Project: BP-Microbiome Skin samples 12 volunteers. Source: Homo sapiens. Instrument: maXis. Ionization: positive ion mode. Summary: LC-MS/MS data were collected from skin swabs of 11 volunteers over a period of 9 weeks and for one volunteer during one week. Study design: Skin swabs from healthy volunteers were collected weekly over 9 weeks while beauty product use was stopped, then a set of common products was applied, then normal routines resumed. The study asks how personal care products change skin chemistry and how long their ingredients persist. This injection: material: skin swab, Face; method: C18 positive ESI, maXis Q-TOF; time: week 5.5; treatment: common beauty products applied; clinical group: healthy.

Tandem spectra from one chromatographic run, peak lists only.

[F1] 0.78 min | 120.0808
m/z (Th) | Abundance
:--- | :---
120.077 | 100
102.971 | 85
84.961 | 45

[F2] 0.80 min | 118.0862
m/z (Th) | Abundance
:--- | :---
118.086 | 100
116.965 | 36
117.966 | 23
118.146 | 6

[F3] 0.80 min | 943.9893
m/z (Th) | Abundance
:--- | :---
943.996 | 100
906.961 | 32
401.931 | 26
367.083 | 25
140.071 | 23
456.018 | 22
610.005 | 22
743.922 | 22
252.093 | 21
408.980 | 20
82.948 | 20
935.992 | 19
525.849 | 19
645.090 | 19
537.981 | 18
848.880 | 18
822.839 | 17
550.731 | 16
856.845 | 16
372.857 | 15
400.096 | 15
861.892 | 15

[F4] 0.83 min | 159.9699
m/z (Th) | Abundance
:--- | :---
159.967 | 100
97.063 | 48
113.968 | 48
115.083 | 46
130.963 | 40
141.961 | 39
141.089 | 38
90.946 | 36
143.108 | 34
131.971 | 30

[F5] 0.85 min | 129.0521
m/z (Th) | Abundance
:--- | :---
84.047 | 100
98.510 | 98

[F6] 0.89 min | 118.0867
m/z (Th) | Abundance
:--- | :---
118.086 | 100
117.053 | 42
117.088 | 25
118.161 | 12
117.967 | 4

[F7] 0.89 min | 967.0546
m/z (Th) | Abundance
:--- | :---
922.004 | 100
384.083 | 50
445.689 | 48
228.197 | 38
439.996 | 34
845.102 | 34
697.566 | 34
334.931 | 33
765.130 | 32
551.888 | 32
924.025 | 30
228.119 | 30
595.966 | 30
434.239 | 29
734.916 | 28
679.958 | 28
677.948 | 27
728.844 | 27
756.396 | 27
790.002 | 27
135.118 | 26
229.120 | 26

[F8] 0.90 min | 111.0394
m/z (Th) | Abundance
:--- | :---
99.014 | 100
98.513 | 61
90.526 | 15

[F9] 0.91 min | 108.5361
m/z (Th) | Abundance
:--- | :---
98.512 | 100
97.514 | 71
89.506 | 41
88.643 | 39
87.007 | 38
88.147 | 30
100.117 | 30
99.240 | 17
88.392 | 8

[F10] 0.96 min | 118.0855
m/z (Th) | Abundance
:--- | :---
118.085 | 100
117.964 | 42
116.965 | 29

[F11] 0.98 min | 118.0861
m/z (Th) | Abundance
:--- | :---
118.087 | 100
117.961 | 34
118.107 | 33
118.062 | 24

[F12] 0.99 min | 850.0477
m/z (Th) | Abundance
:--- | :---
807.995 | 100
411.936 | 29
507.052 | 25
503.946 | 25
228.122 | 24
588.439 | 24
360.033 | 23
369.907 | 23
412.925 | 23
473.992 | 21
501.325 | 21
568.938 | 21
689.969 | 21
808.988 | 21
642.982 | 20
778.030 | 20
510.087 | 19
716.974 | 18
722.729 | 18
446.298 | 18
387.970 | 17
339.337 | 17

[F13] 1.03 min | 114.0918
m/z (Th) | Abundance
:--- | :---
114.093 | 100
95.086 | 45

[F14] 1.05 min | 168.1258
m/z (Th) | Abundance
:--- | :---
151.101 | 100
161.068 | 43
102.969 | 39
149.964 | 36
144.962 | 36
148.976 | 34
98.953 | 34
144.998 | 31
139.984 | 30
131.975 | 28
162.842 | 27
109.062 | 25
133.083 | 24
141.051 | 24
165.051 | 24
121.075 | 24

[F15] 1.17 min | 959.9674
m/z (Th) | Abundance
:--- | :---
959.960 | 100
957.992 | 38
799.063 | 36
357.916 | 34
858.894 | 30
761.983 | 27
721.163 | 27
261.059 | 24
256.961 | 23
173.084 | 22
597.335 | 20
640.006 | 20
946.072 | 20
827.750 | 19
599.003 | 19
921.996 | 18
632.959 | 17
746.967 | 17
860.031 | 15
542.050 | 14
895.169 | 11
825.864 | 10

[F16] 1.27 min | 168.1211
m/z (Th) | Abundance
:--- | :---
84.961 | 100
151.098 | 92
89.055 | 91
149.971 | 91
125.077 | 80
144.969 | 80
139.984 | 72
109.027 | 46
150.076 | 31
92.023 | 26

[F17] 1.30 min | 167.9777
m/z (Th) | Abundance
:--- | :---
151.096 | 100
126.961 | 67
84.957 | 56
149.969 | 44
161.023 | 41
149.947 | 38

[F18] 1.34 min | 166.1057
m/z (Th) | Abundance
:--- | :---
149.080 | 100
144.018 | 64
143.995 | 61
131.066 | 55
130.963 | 52
154.976 | 52
126.945 | 35
147.098 | 30
149.961 | 13

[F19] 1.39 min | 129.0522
m/z (Th) | Abundance
:--- | :---
129.052 | 100
89.509 | 50
111.081 | 46

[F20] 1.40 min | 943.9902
m/z (Th) | Abundance
:--- | :---
943.994 | 100
348.910 | 14
229.012 | 12
739.072 | 11
593.024 | 10
479.844 | 9
458.960 | 9
195.864 | 8
797.092 | 8
523.141 | 7
660.991 | 7
931.764 | 6
640.780 | 6
791.165 | 6
452.891 | 5
922.014 | 4
850.004 | 3
733.877 | 2

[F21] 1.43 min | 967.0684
m/z (Th) | Abundance
:--- | :---
922.015 | 100
129.057 | 36
433.944 | 29
247.937 | 25
240.966 | 22
789.961 | 22
352.319 | 19
453.962 | 19
922.987 | 19
669.044 | 19
677.970 | 19
672.726 | 18
543.964 | 17
253.110 | 17
923.687 | 16
763.817 | 15
922.077 | 15
961.963 | 15
644.026 | 14
545.941 | 13
800.722 | 13
319.932 | 13

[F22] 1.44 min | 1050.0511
m/z (Th) | Abundance
:--- | :---
129.051 | 100
114.104 | 35
132.116 | 34
733.941 | 29
680.726 | 28
500.169 | 26
706.769 | 26
922.002 | 23
943.966 | 22
1005.969 | 21
127.879 | 19
591.195 | 19
1001.822 | 19
930.982 | 18
978.465 | 18
133.988 | 18
998.873 | 18
130.162 | 17
928.830 | 17
1023.966 | 17
438.933 | 16
849.766 | 16

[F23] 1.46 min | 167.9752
m/z (Th) | Abundance
:--- | :---
151.097 | 100
144.963 | 77
89.059 | 49
111.018 | 40
125.986 | 39
167.977 | 39
139.982 | 36
151.066 | 33
84.957 | 27
149.968 | 5

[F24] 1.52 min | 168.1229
m/z (Th) | Abundance
:--- | :---
130.966 | 100
144.961 | 100
150.988 | 85
106.034 | 78
151.071 | 78
145.964 | 75
151.095 | 71
116.965 | 65
152.865 | 54
149.947 | 23
151.049 | 18
97.988 | 9

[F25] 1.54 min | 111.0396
m/z (Th) | Abundance
:--- | :---
87.001 | 100
89.895 | 88
96.011 | 88
88.026 | 75
111.037 | 72
99.012 | 61
91.022 | 30
90.973 | 26

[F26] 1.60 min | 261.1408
m/z (Th) | Abundance
:--- | :---
261.141 | 100
181.089 | 48
221.050 | 38
221.115 | 37
233.079 | 35
205.122 | 28
244.116 | 26
198.122 | 24
132.101 | 14
158.077 | 13

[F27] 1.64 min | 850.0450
m/z (Th) | Abundance
:--- | :---
807.997 | 100
263.167 | 34
227.229 | 33
581.927 | 26
850.049 | 24
655.976 | 24
319.935 | 23
241.093 | 22
472.940 | 22
810.008 | 21
359.942 | 21
756.926 | 21
638.784 | 20
635.954 | 20
368.001 | 19
460.977 | 19
469.949 | 19
696.989 | 19
676.986 | 19
427.945 | 18
583.958 | 18
258.979 | 17

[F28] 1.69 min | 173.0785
m/z (Th) | Abundance
:--- | :---
173.080 | 100
109.104 | 49
155.071 | 46
95.084 | 39
114.089 | 15

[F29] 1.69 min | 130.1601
m/z (Th) | Abundance
:--- | :---
110.015 | 100
97.949 | 96
111.039 | 96
113.977 | 71
74.976 | 54

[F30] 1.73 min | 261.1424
m/z (Th) | Abundance
:--- | :---
132.102 | 100
261.141 | 58
235.062 | 38
85.063 | 31
245.097 | 28
244.121 | 22
155.107 | 21

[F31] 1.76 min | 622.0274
m/z (Th) | Abundance
:--- | :---
622.030 | 100
223.056 | 44
581.093 | 42
290.923 | 41
229.918 | 39
347.960 | 38
316.945 | 37
368.158 | 36
542.893 | 35
305.231 | 33
501.085 | 33
603.521 | 32
248.981 | 31
411.053 | 31
338.334 | 30
421.223 | 29
413.980 | 27
497.003 | 27
457.029 | 26
460.994 | 24
540.011 | 22
341.221 | 20

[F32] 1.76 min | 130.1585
m/z (Th) | Abundance
:--- | :---
130.157 | 100
110.021 | 94

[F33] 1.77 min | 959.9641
m/z (Th) | Abundance
:--- | :---
447.096 | 100
957.982 | 75
719.403 | 68
643.102 | 65
683.872 | 65
371.234 | 59
889.658 | 59
444.938 | 58
959.960 | 58
267.003 | 56
165.125 | 55
721.793 | 55
937.805 | 53
620.210 | 52
357.905 | 51
851.662 | 49
321.926 | 47
325.108 | 46
793.812 | 46
784.781 | 42
870.157 | 42
939.949 | 42

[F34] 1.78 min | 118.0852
m/z (Th) | Abundance
:--- | :---
118.086 | 100
116.967 | 24

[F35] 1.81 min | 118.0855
m/z (Th) | Abundance
:--- | :---
118.085 | 100
83.129 | 45

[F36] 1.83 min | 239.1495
m/z (Th) | Abundance
:--- | :---
203.091 | 100
89.059 | 61
182.910 | 60
187.155 | 60
239.152 | 60
204.094 | 56
87.046 | 56
223.168 | 39
221.100 | 38
221.121 | 31
149.113 | 11

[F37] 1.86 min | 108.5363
m/z (Th) | Abundance
:--- | :---
98.511 | 100

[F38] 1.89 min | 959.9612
m/z (Th) | Abundance
:--- | :---
959.970 | 100
711.989 | 46
865.268 | 45
744.974 | 43
821.117 | 42
834.995 | 38
325.072 | 35
334.814 | 33
466.825 | 33
778.362 | 33
800.592 | 33
818.607 | 33
321.929 | 32
753.353 | 31
826.029 | 31
690.527 | 26
794.691 | 26
725.445 | 25
459.032 | 24
587.243 | 24
685.089 | 24
325.147 | 22

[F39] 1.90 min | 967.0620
m/z (Th) | Abundance
:--- | :---
921.995 | 100
429.081 | 60
249.894 | 49
789.972 | 42
323.107 | 41
897.204 | 41
678.989 | 40
510.877 | 38
278.035 | 37
265.258 | 36
618.667 | 36
727.079 | 34
354.326 | 33
726.913 | 32
476.123 | 32
790.013 | 29
922.152 | 27
586.203 | 26
566.550 | 25
922.110 | 23
706.731 | 21
919.022 | 21

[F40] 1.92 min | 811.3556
m/z (Th) | Abundance
:--- | :---
811.355 | 100
276.116 | 49
546.052 | 44
536.273 | 34
789.181 | 34
794.355 | 34
536.246 | 33
221.086 | 32
468.463 | 32
665.285 | 32
325.108 | 31
196.056 | 31
510.994 | 30
218.098 | 29
519.251 | 29
793.347 | 28
201.059 | 28
299.145 | 28
638.322 | 28
267.110 | 27
395.168 | 27
413.195 | 27

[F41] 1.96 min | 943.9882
m/z (Th) | Abundance
:--- | :---
943.991 | 100
387.046 | 16
605.427 | 14
758.803 | 13
776.200 | 13
337.088 | 12
467.109 | 12
601.101 | 12
157.087 | 11
529.200 | 10
595.063 | 10
927.406 | 9
589.051 | 9
762.877 | 8
519.813 | 8
420.383 | 7
518.929 | 7
516.505 | 7
468.072 | 6
780.937 | 6
891.171 | 6
853.978 | 5

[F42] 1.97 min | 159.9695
m/z (Th) | Abundance
:--- | :---
159.969 | 100
141.959 | 68
133.051 | 35
113.059 | 32
113.966 | 31
143.994 | 30
103.092 | 29
98.966 | 25
108.958 | 24

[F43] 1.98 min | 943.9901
m/z (Th) | Abundance
:--- | :---
943.993 | 100
654.449 | 15
628.276 | 13
729.113 | 13
223.091 | 12
789.678 | 12
515.123 | 11
217.025 | 10
438.879 | 10
465.096 | 10
884.129 | 10
466.246 | 9
873.586 | 9
941.797 | 9
587.277 | 8
794.064 | 8
657.973 | 8
852.974 | 8
828.254 | 8
807.153 | 7
793.028 | 7
713.831 | 6

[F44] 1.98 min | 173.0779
m/z (Th) | Abundance
:--- | :---
173.077 | 100
173.118 | 17

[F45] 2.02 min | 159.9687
m/z (Th) | Abundance
:--- | :---
159.970 | 100
148.061 | 63
98.970 | 55
129.044 | 50
141.088 | 46
143.997 | 42
100.045 | 41
91.055 | 40
123.076 | 39
131.973 | 33
141.955 | 26
97.970 | 22

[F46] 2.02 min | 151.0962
m/z (Th) | Abundance
:--- | :---
97.009 | 100
89.057 | 63
128.169 | 49

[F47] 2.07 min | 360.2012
m/z (Th) | Abundance
:--- | :---
163.074 | 100
222.104 | 63
295.098 | 53
312.083 | 52
312.972 | 51
300.160 | 48
251.071 | 47
164.982 | 44
181.048 | 44
264.921 | 44
315.163 | 43
345.165 | 43
157.126 | 42
211.095 | 42
344.084 | 42
256.251 | 39
301.999 | 39
164.079 | 38
219.054 | 38
349.129 | 36
207.034 | 35
299.207 | 35

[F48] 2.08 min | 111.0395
m/z (Th) | Abundance
:--- | :---
94.028 | 100
79.014 | 80
93.046 | 65
98.012 | 64

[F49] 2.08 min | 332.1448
m/z (Th) | Abundance
:--- | :---
149.060 | 100
313.178 | 54
167.076 | 39
105.038 | 38
201.144 | 25
244.090 | 23
120.086 | 22
305.974 | 22
130.066 | 22
207.122 | 21
297.271 | 21
215.047 | 20
314.190 | 20
221.112 | 19
225.097 | 19
295.068 | 19
218.865 | 18
235.105 | 18
159.084 | 18
197.135 | 17
299.248 | 16
137.061 | 16

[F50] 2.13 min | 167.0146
m/z (Th) | Abundance
:--- | :---
151.097 | 100
162.014 | 80
89.060 | 78
143.968 | 77
144.966 | 73
149.025 | 55
125.993 | 41
130.966 | 40
131.068 | 37

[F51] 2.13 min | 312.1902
m/z (Th) | Abundance
:--- | :---
208.102 | 100
256.158 | 85
221.165 | 78
280.064 | 78
145.089 | 76
279.097 | 75
158.092 | 73
256.108 | 73
266.185 | 73
133.088 | 67
267.191 | 66
294.972 | 66
239.198 | 64
273.934 | 60
285.083 | 58
296.151 | 54
246.066 | 51
277.181 | 43
270.147 | 39
156.074 | 30
267.328 | 27
250.888 | 13

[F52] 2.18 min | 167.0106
m/z (Th) | Abundance
:--- | :---
89.059 | 100
151.122 | 56
151.097 | 54
139.982 | 52
139.077 | 47
141.051 | 46
148.982 | 43
124.046 | 40
87.042 | 37
84.955 | 36
116.963 | 36
142.132 | 34
149.021 | 32

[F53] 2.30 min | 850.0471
m/z (Th) | Abundance
:--- | :---
807.992 | 100
502.152 | 45
679.207 | 45
586.935 | 36
809.004 | 35
678.979 | 35
603.087 | 34
675.986 | 33
678.166 | 30
416.934 | 30
413.111 | 29
315.933 | 29
317.062 | 29
693.179 | 29
841.021 | 29
187.128 | 28
514.258 | 27
445.047 | 26
563.989 | 25
328.977 | 24
215.056 | 23
838.032 | 23

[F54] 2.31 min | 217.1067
m/z (Th) | Abundance
:--- | :---
217.105 | 100
183.149 | 62
159.968 | 59
182.088 | 52
143.075 | 47
161.081 | 43
171.115 | 43
125.060 | 42
119.077 | 39
199.992 | 39
91.053 | 35
199.092 | 33
177.088 | 30
201.110 | 26
107.081 | 7

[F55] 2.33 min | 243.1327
m/z (Th) | Abundance
:--- | :---
197.129 | 100
132.103 | 74
198.122 | 58
201.164 | 46
243.130 | 41
124.068 | 37
180.084 | 37
209.091 | 36
127.078 | 35
135.047 | 34
143.113 | 34
169.137 | 33
225.125 | 33
226.094 | 32
173.050 | 30
183.107 | 29
202.081 | 29
207.102 | 27
86.101 | 27
133.991 | 27
197.227 | 26
185.871 | 25

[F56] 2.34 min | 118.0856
m/z (Th) | Abundance
:--- | :---
118.087 | 100
84.975 | 4

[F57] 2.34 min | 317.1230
m/z (Th) | Abundance
:--- | :---
281.100 | 100
197.080 | 97
194.057 | 89
263.094 | 89
227.089 | 85
299.114 | 81
182.058 | 57
175.028 | 53
282.121 | 53
283.197 | 53
301.167 | 53
166.064 | 52
167.067 | 51
185.084 | 51
192.077 | 51
186.881 | 50
187.112 | 50
193.048 | 50
210.088 | 49
91.051 | 47
211.066 | 47
225.175 | 46

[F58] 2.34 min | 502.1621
m/z (Th) | Abundance
:--- | :---
502.159 | 100
185.080 | 30
471.107 | 28
177.106 | 24
194.063 | 23
186.085 | 21
283.150 | 21
234.085 | 19
420.167 | 19
368.051 | 18
479.091 | 18
305.200 | 18
319.075 | 17
372.231 | 16
286.209 | 14
460.171 | 14
140.064 | 13
169.054 | 13
472.150 | 13
207.057 | 12
445.312 | 12
171.029 | 12

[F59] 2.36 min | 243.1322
m/z (Th) | Abundance
:--- | :---
243.131 | 100
197.131 | 97
97.067 | 23
198.133 | 23
147.086 | 21
132.104 | 20
225.121 | 20
86.099 | 18
169.908 | 18
199.130 | 17
84.042 | 16
116.997 | 16
185.021 | 16
226.127 | 16
169.129 | 15
159.121 | 14
207.140 | 14
189.143 | 13
86.079 | 12
85.058 | 8

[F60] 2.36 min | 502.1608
m/z (Th) | Abundance
:--- | :---
502.165 | 100
273.049 | 44
210.192 | 41
388.028 | 40
214.121 | 39
157.062 | 38
117.092 | 35
192.044 | 34
369.111 | 33
465.157 | 32
283.148 | 30
159.079 | 28
292.054 | 28
482.281 | 28
186.085 | 26
274.023 | 25
340.854 | 25
113.034 | 23
265.109 | 23
414.130 | 23
455.208 | 21
432.109 | 19

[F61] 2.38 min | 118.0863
m/z (Th) | Abundance
:--- | :---
118.087 | 100
104.850 | 24

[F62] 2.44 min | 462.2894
m/z (Th) | Abundance
:--- | :---
445.266 | 100
132.101 | 50
460.250 | 47
101.059 | 45
367.136 | 43
272.124 | 37
357.213 | 37
240.152 | 37
145.081 | 34
336.220 | 34
247.162 | 33
173.935 | 33
239.100 | 31
133.044 | 30
251.122 | 30
230.124 | 29
460.294 | 29
213.096 | 29
251.150 | 29
205.122 | 28
189.146 | 28
380.213 | 27

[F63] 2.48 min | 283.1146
m/z (Th) | Abundance
:--- | :---
283.117 | 100
133.104 | 33
229.211 | 33
111.077 | 31
159.113 | 31
249.154 | 31
265.255 | 31
226.151 | 30
204.112 | 30
260.026 | 29
146.099 | 28
243.125 | 25
205.087 | 22
240.161 | 22
281.147 | 22
202.103 | 22
267.133 | 22
265.148 | 20
280.068 | 20
120.084 | 19
197.127 | 14
266.208 | 12
